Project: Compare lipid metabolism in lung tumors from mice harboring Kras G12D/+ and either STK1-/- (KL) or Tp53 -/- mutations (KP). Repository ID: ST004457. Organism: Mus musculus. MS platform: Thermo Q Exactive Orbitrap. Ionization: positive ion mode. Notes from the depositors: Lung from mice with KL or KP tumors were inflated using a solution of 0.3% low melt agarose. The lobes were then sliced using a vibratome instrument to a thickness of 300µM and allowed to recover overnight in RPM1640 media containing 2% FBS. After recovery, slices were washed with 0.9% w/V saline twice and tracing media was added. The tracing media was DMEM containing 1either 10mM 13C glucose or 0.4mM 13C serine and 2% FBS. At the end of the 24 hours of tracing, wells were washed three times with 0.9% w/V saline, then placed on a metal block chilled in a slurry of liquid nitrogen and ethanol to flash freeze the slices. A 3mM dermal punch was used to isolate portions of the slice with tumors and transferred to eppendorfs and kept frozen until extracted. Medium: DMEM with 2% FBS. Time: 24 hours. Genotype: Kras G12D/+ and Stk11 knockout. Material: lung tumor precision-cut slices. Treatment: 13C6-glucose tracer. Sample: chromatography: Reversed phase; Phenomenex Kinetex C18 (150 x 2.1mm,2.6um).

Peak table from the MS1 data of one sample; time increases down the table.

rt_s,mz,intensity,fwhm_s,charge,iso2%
975,957.767,1.1e6,23,1,-
975,842.765,7.9e5,16,-,-
975,830.723,3.6e6,12,-,-
975,891.776,1.5e6,24,1,-
976,815.700,1.9e6,2,-,-
976,813.685,1.9e6,2,1,-
977,841.762,1.4e6,21,-,-
977,831.726,1.9e6,12,1,-
978,563.539,3.0e6,34,1,-
978,783.716,9.1e5,12,-,-
979,678.675,3.6e6,7,1,15
979,1043.788,1.0e6,11,-,-
979,538.527,1.0e6,26,-,-
980,980.863,5.0e6,71,-,-
980,660.665,2.6e6,7,1,19
980,1025.790,1.2e6,13,-,-
980,1042.785,9.1e5,14,-,-
980,660.614,8.4e5,172,-,-
981,1002.741,2.6e6,12,1,-
981,570.524,1.3e6,7,1,-
981,636.665,4.4e6,7,1,21
981,1022.780,6.8e5,13,1,-
982,1037.802,9.5e5,13,1,-
982,873.773,8.9e5,4,-,-
983,997.726,6.0e6,13,1,36
983,1016.709,3.1e6,11,1,26
983,813.685,1.4e6,3,-,-
983,1051.914,2.2e6,15,1,-
983,815.700,2.1e6,3,1,-
983,954.821,2.0e6,18,1,15
984,1001.826,1.3e6,34,1,48
984,940.687,1.2e6,28,1,-
984,1026.794,9.0e5,8,-,-
984,906.813,7.4e5,14,-,-
984,1001.738,7.0e6,13,-,-
984,981.867,3.9e6,68,-,-
984,913.835,3.6e6,21,1,62
984,1013.698,1.6e6,13,1,32
985,923.709,6.7e6,29,1,-
985,712.602,1.9e6,14,1,-
985,939.684,1.7e6,29,-,-
985,1053.921,6.8e5,14,-,-
986,858.786,1.8e6,11,-,-
986,881.741,1.7e6,24,-,-
986,916.846,1.3e6,15,-,-
986,917.850,1.3e6,17,-,-
986,868.681,1.2e6,16,1,-
986,874.726,7.6e5,10,1,-
986,907.816,1.1e6,13,1,-
986,577.519,1.1e6,35,-,-
986,851.699,9.2e5,17,-,-
986,746.665,7.1e5,10,-,-
987,853.768,3.5e6,11,1,99
987,853.707,2.8e6,16,1,-
987,909.823,1.5e6,17,-,-
987,684.613,1.4e6,11,-,-
988,589.516,1.3e6,8,-,-
988,849.694,4.3e6,18,-,-
988,904.807,4.0e6,20,-,-
988,950.720,2.8e6,11,-,-
988,883.748,2.5e6,25,1,-
988,956.767,1.3e6,19,-,-
988,966.693,8.9e5,9,-,-
988,917.786,8.7e5,31,-,-
989,947.710,1.7e6,13,1,29
989,953.757,1.2e6,21,-,-
989,547.472,8.0e5,9,-,-
990,852.704,5.2e6,17,-,-
990,806.723,4.7e6,16,-,-
990,850.697,2.9e6,18,-,-
990,857.782,2.6e6,12,-,-
990,852.765,2.3e6,11,-,-
990,856.779,2.2e6,11,-,-
990,909.788,1.7e6,30,-,-
990,998.817,1.6e6,36,-,-
990,859.789,1.4e6,13,-,-
990,809.733,6.7e6,14,1,19
990,865.668,1.1e6,16,-,-
990,908.757,9.7e5,25,-,-
991,906.751,5.0e6,24,-,-
991,912.829,6.1e6,26,-,-
992,903.742,3.9e6,21,1,25
992,915.777,2.4e6,30,-,-
992,792.788,1.9e6,12,-,-
992,905.811,1.5e6,20,-,-
992,906.842,7.8e6,37,-,-
992,907.754,2.8e6,24,-,-
992,773.663,8.1e5,8,-,-
993,785.764,3.4e6,12,-,-
993,787.771,3.1e6,12,-,-
993,789.778,3.0e6,11,1,102
993,776.734,2.7e6,11,-,-
993,793.791,2.4e6,13,-,-
993,797.804,1.7e6,10,1,76
993,977.759,1.5e6,12,1,-
993,796.801,1.1e6,13,-,-
993,566.559,8.0e5,20,-,-
993,769.711,7.7e6,12,1,-
993,781.751,4.5e6,12,1,84
993,778.741,3.1e6,10,-,-
993,780.747,3.0e6,12,-,-
993,807.726,2.3e6,17,1,-
993,916.780,1.6e6,28,-,-
993,803.825,9.7e5,9,1,71
993,894.799,7.2e5,10,-,-
994,977.819,1.8e6,17,-,-
994,801.818,1.1e6,12,-,-
994,774.727,2.8e6,12,-,-
994,786.768,1.9e6,13,-,-
994,943.698,1.1e6,23,-,-
994,874.760,8.3e5,7,-,-
995,795.798,2.0e6,13,-,-
995,963.786,7.9e5,27,-,-
995,775.731,3.6e6,12,-,-
995,788.774,1.9e6,12,-,-
995,1050.928,8.4e5,11,-,-
996,777.737,4.2e6,12,-,-
996,794.795,1.3e6,12,-,-
996,854.757,9.3e5,11,-,-
996,960.777,7.1e5,24,-,-
996,773.724,6.6e6,12,-,-
996,976.814,5.2e6,15,-,-
996,779.744,5.1e6,12,-,-
996,942.694,1.8e6,26,-,-
996,565.555,1.8e6,21,-,-
996,776.672,1.5e6,11,1,-
997,926.719,6.9e6,28,1,19
997,925.715,1.9e6,28,-,-
997,980.767,8.6e5,22,1,30
998,529.498,2.0e6,7,1,-
998,925.777,1.1e6,19,1,-
998,893.797,1.1e6,17,-,-
998,957.867,8.7e5,26,-,-
1000,546.524,2.0e6,6,1,-
1001,908.855,1.0e6,30,-,-
1002,956.798,1.7e6,16,-,-
1002,809.490,5.2e6,7,1,-
1004,973.725,7.4e6,26,-,-
1004,989.698,2.1e6,23,-,-
1004,864.694,6.8e6,13,1,-
1004,954.791,5.7e6,18,1,-
1004,638.587,1.2e6,12,1,-
1004,957.800,8.5e5,10,1,-
1004,787.654,8.5e5,6,1,-
1005,990.702,1.5e6,24,-,-
1006,885.673,2.3e6,11,-,-
1006,908.790,1.1e6,8,-,-
1006,841.802,2.5e6,15,-,-
1007,860.752,1.8e6,28,-,-
1007,907.851,3.0e6,39,-,-
1007,1010.793,9.0e5,19,-,-
1008,933.764,5.7e6,13,1,20
1008,886.677,1.4e6,13,-,-
1008,987.856,1.2e6,22,-,-
1008,824.713,7.8e5,13,-,-
1008,930.754,4.2e6,12,1,-
1008,680.691,1.5e6,7,1,44
1009,918.695,2.1e6,17,-,-
1009,842.805,1.3e6,14,-,-
1009,927.776,1.0e6,17,-,-
1009,931.825,8.0e5,17,-,-
1009,986.852,1.6e6,17,-,-
1009,647.573,9.2e5,12,-,-
1009,994.715,6.8e5,21,-,-
1010,936.776,8.2e5,20,1,-
1012,1021.795,5.3e6,12,1,33
1012,1018.785,4.5e6,13,1,35
1012,830.759,1.7e6,16,1,-
1012,1013.802,1.2e6,20,1,37
1012,893.850,8.9e5,22,-,-
1012,1009.899,8.0e5,42,-,-
1012,725.693,7.8e5,12,-,-
1012,867.775,7.3e5,14,-,-
1012,974.728,5.5e6,26,1,-
1012,926.808,3.9e6,46,-,-
1012,888.832,1.7e6,20,-,-
1012,915.683,1.6e6,26,1,-
1012,884.756,9.8e5,18,-,-
1013,1078.932,1.6e6,20,-,-
1014,899.710,7.2e6,25,-,-
1014,992.709,2.8e6,23,1,-
1014,892.848,9.6e5,17,-,-
1014,522.524,8.3e5,10,-,-
1014,883.814,8.1e5,9,1,-
1014,882.752,3.2e6,24,-,-
1014,1001.790,1.5e6,22,1,-
1014,885.822,1.1e6,21,-,-
1015,1077.929,2.3e6,18,-,-
1015,1008.895,1.3e6,39,-,-
1015,879.742,2.5e6,22,1,30
1015,505.498,6.8e5,11,-,-
1016,919.698,1.2e6,20,-,-
1016,978.740,2.6e6,23,-,-
1016,941.792,7.3e5,15,1,-
1017,900.713,4.2e6,26,1,-
1017,859.749,3.8e6,26,-,-
1017,889.836,2.2e6,20,1,85
1017,813.685,1.9e6,2,-,-
1017,761.588,1.4e6,2,-,-
1017,815.700,1.3e6,3,-,-
